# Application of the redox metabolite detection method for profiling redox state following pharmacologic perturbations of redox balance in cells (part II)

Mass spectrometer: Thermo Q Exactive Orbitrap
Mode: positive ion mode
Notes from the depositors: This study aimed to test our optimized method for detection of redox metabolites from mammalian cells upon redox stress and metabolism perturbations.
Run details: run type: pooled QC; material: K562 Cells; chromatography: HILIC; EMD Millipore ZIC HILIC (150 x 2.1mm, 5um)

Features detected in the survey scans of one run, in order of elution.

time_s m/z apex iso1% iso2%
217 911.850 1.0e5 - -
217 285.133 9.5e4 - -
217 344.181 8.9e4 - -
217 120.044 8.8e4 - -
219 900.857 8.9e5 35 31
219 283.103 5.6e5 - -
219 124.076 4.1e5 - -
219 312.129 3.9e5 - -
219 689.213 2.9e5 - -
219 310.129 2.8e5 - -
219 383.216 1.2e5 - -
219 126.055 1.1e5 - -
221 118.122 7.9e5 - -
221 151.061 7.6e5 - -
221 662.020 4.9e5 - -
221 599.056 3.8e5 - -
221 664.461 1.3e5 - -
221 209.102 9.1e4 - -
221 227.175 8.6e4 - -
221 172.152 7.9e4 - -
221 118.501 7.5e4 - -
223 150.112 8.8e5 - -
223 468.903 6.4e5 - -
223 478.001 2.5e5 - -
223 412.935 2.4e5 - -
223 534.010 1.2e5 - -
223 896.847 1.2e5 - -
223 199.071 1.0e5 - -
223 809.585 8.5e4 - -
223 350.326 7.6e4 - -
225 532.014 7.2e5 - -
225 420.331 5.8e5 - -
225 157.170 3.3e5 - -
225 445.926 2.6e5 - -
225 894.848 2.5e5 - -
225 187.126 2.4e5 - -
225 194.117 1.8e5 - -
225 450.970 1.8e5 - -
225 97.652 1.7e5 - -
225 97.651 1.6e5 - -
